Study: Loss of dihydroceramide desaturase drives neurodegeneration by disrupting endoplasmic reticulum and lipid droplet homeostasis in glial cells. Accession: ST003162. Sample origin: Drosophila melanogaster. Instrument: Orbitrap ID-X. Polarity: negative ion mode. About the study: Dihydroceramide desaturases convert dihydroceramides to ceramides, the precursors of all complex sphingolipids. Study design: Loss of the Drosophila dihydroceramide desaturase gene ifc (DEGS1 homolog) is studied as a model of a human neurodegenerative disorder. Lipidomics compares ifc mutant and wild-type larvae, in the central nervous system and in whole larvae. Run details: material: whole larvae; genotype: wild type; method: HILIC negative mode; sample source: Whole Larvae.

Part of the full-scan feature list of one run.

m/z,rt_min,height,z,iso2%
250.039,1.26,1.3e4,-,-
417.323,1.26,1.3e4,-,-
292.100,1.27,1.7e4,-,-
127.076,1.27,1.5e4,-,-
171.066,1.28,4.6e4,-,-
114.020,1.28,2.1e4,-,-
146.046,1.28,1.9e4,-,-
110.976,1.28,1.7e4,-,-
715.514,1.28,1.2e4,1,-
155.010,1.29,3.5e4,-,-
173.082,1.29,2.7e4,-,-
129.019,1.29,1.9e4,-,-
185.022,1.29,3.6e4,-,-
686.479,1.29,1.6e4,-,-
97.041,1.31,4.8e4,-,-
195.086,1.32,6.8e4,-,-
819.561,1.32,2.6e4,-,-
147.030,1.32,2.0e4,-,-
121.029,1.33,6.5e4,-,-
108.996,1.33,6.2e4,-,-
792.541,1.34,3.1e4,1,15
82.954,1.34,1.4e4,-,-
765.513,1.34,1.2e4,1,-
793.545,1.35,1.6e4,1,-
844.574,1.35,1.5e4,1,-
88.041,1.36,6.1e4,-,-
88.040,1.40,6.5e4,-,-
818.558,1.40,4.5e4,-,-
792.540,1.40,2.9e4,-,-
764.510,1.40,2.5e4,1,-
95.980,1.41,4.3e4,-,-
131.035,1.41,3.3e4,1,-
791.530,1.41,2.8e4,-,-
112.052,1.44,4.7e4,-,-
792.543,1.45,1.9e4,-,-
791.531,1.45,1.9e4,-,-
819.562,1.45,1.2e4,-,-
88.040,1.46,6.1e4,-,-
121.029,1.46,6.1e4,-,-
143.108,1.47,5.7e4,-,-
95.980,1.47,4.0e4,-,-
151.040,1.48,7.5e4,-,-
165.019,1.49,5.5e4,-,-
157.123,1.49,4.4e4,1,-
129.092,1.50,2.2e4,1,12
82.030,1.50,1.2e4,-,-
95.980,1.50,4.9e4,-,-
108.996,1.51,1.4e5,-,-
76.970,1.51,9.2e4,-,-
143.108,1.51,7.2e4,1,-
99.020,1.51,6.0e4,-,-
115.076,1.51,3.6e4,1,-
114.056,1.51,2.9e4,-,-
87.045,1.51,2.4e4,-,-
116.025,1.51,1.9e4,-,-
91.022,1.52,9.5e4,-,-
119.025,1.52,2.8e4,-,-
89.026,1.52,2.3e4,-,-
107.025,1.52,1.8e4,-,-
87.010,1.54,2.2e4,-,-
90.010,1.56,3.5e4,-,-
137.940,1.57,8.9e4,-,-
76.970,1.57,7.7e4,-,-
88.040,1.57,6.9e4,-,-
88.012,1.57,5.0e4,-,-
112.052,1.57,4.9e4,-,-
110.940,1.57,4.7e4,-,-
121.029,1.57,3.7e4,-,-
126.905,1.57,2.6e4,-,-
144.045,1.57,1.1e5,1,-
195.086,1.58,6.8e4,-,-
122.025,1.58,4.6e4,-,-
258.921,1.58,1.6e4,-,-
137.940,1.59,1.1e5,-,-
165.019,1.59,6.9e4,1,-
188.035,1.60,7.0e4,1,-
90.010,1.60,3.7e4,-,-
195.086,1.62,1.0e5,-,-
157.052,1.62,4.5e4,-,-
130.041,1.63,1.9e4,-,-
194.906,1.63,1.8e4,-,-
110.976,1.63,1.3e4,-,-
166.054,1.63,1.5e5,-,-
128.035,1.63,1.5e5,-,-
171.066,1.63,9.0e4,-,-
122.025,1.63,8.5e4,1,-
119.025,1.63,4.4e4,-,-
112.986,1.63,4.3e4,-,-
154.947,1.63,3.1e4,-,-
114.056,1.63,2.8e4,-,-
354.228,1.63,2.5e4,-,-
96.977,1.63,2.5e4,-,-
222.044,1.63,1.8e4,-,-
149.001,1.63,1.5e4,-,-
137.036,1.63,1.4e4,-,-
127.076,1.64,3.1e4,1,-
88.041,1.66,5.6e4,-,-
139.938,1.66,1.9e4,-,-
91.030,1.67,6.6e4,-,-
100.023,1.67,3.4e4,-,-
172.958,1.67,2.8e4,-,-
277.123,1.68,8.4e4,-,-
109.942,1.68,3.8e4,-,-
144.012,1.68,3.4e4,-,-
141.021,1.68,3.4e4,-,-
201.125,1.68,3.0e4,1,-
237.125,1.68,2.3e4,-,-
311.169,1.68,2.1e4,1,-
147.030,1.68,1.9e4,-,-
76.970,1.68,9.3e4,-,-
99.926,1.68,5.0e4,-,-
97.041,1.68,3.5e4,-,-
96.977,1.68,2.7e4,-,-
135.971,1.68,2.2e4,-,-
96.960,1.68,2.1e4,-,-
114.934,1.68,2.0e4,-,-
88.004,1.68,1.6e4,-,-
112.052,1.69,6.1e4,1,-
110.940,1.69,6.0e4,-,-
117.929,1.70,5.0e4,-,-
190.051,1.70,2.6e4,1,-
186.046,1.70,2.3e4,-,-
159.031,1.70,2.1e4,-,-
278.126,1.70,1.3e4,-,-
166.054,1.72,1.0e5,-,-
157.052,1.72,6.2e4,-,-
325.184,1.72,2.8e4,-,-
480.311,1.72,1.8e4,-,-
85.004,1.72,1.5e4,-,-
476.279,1.73,1.2e5,1,-
88.041,1.73,5.5e4,-,-
119.025,1.73,5.4e4,-,-
90.010,1.73,4.0e4,-,-
111.020,1.73,4.0e4,-,-
73.029,1.73,3.9e4,-,-
92.025,1.73,3.8e4,-,-
106.041,1.73,2.5e4,-,-
110.025,1.73,2.0e4,-,-
118.927,1.73,1.6e4,-,-
201.088,1.73,1.4e4,-,-
98.967,1.73,1.4e4,-,-
120.057,1.73,1.3e4,-,-
144.057,1.73,1.3e4,-,-
186.114,1.74,1.0e5,-,-
136.943,1.74,1.0e5,-,-
117.056,1.74,8.7e4,-,-
202.079,1.74,6.7e4,-,-
117.929,1.74,4.8e4,1,-
112.986,1.74,4.7e4,-,-
153.023,1.74,4.2e4,-,-
116.025,1.74,3.9e4,-,-
114.936,1.74,3.9e4,-,-
253.218,1.74,3.5e4,-,-
96.970,1.74,3.5e4,-,-
107.025,1.74,3.4e4,-,-
121.041,1.74,3.1e4,-,-
145.051,1.74,2.3e4,-,-
96.009,1.74,2.3e4,-,-
103.004,1.74,2.1e4,-,-
133.041,1.74,2.0e4,-,-
150.056,1.74,1.9e4,-,-
139.051,1.74,1.8e4,-,-
279.126,1.74,1.6e4,-,-
285.126,1.74,1.5e4,-,-
111.937,1.74,1.5e4,-,-
162.031,1.74,1.5e4,-,-
123.902,1.74,1.3e4,-,-
219.081,1.74,1.2e4,-,-
134.061,1.74,1.2e4,-,-
389.172,1.75,6.9e4,-,-
230.059,1.75,5.5e4,-,-
161.009,1.75,5.4e4,-,-
647.370,1.75,4.4e4,-,-
98.025,1.75,4.0e4,-,-
422.231,1.75,3.0e4,1,-
645.355,1.75,2.8e4,-,-
153.031,1.75,2.8e4,-,-
102.056,1.75,2.4e4,-,-
139.938,1.75,2.3e4,-,-
143.035,1.75,2.1e4,-,-
176.039,1.75,2.0e4,-,-
580.327,1.75,1.9e4,-,-
367.189,1.75,1.7e4,-,-
257.078,1.75,1.7e4,-,-
218.069,1.75,1.7e4,-,-
673.386,1.75,1.7e4,-,-
210.052,1.75,1.5e4,-,-
232.056,1.75,1.5e4,-,-
180.051,1.75,1.4e4,-,-
112.004,1.75,1.4e4,-,-
292.131,1.75,1.4e4,-,-
225.088,1.75,1.4e4,-,-
321.147,1.75,1.3e4,-,-
192.067,1.75,1.9e5,1,20
424.247,1.75,1.8e5,1,-
129.019,1.75,1.4e5,1,-
217.119,1.75,1.2e5,-,-
166.018,1.75,1.2e5,-,-
117.019,1.75,9.3e4,-,-
160.061,1.75,8.2e4,-,-
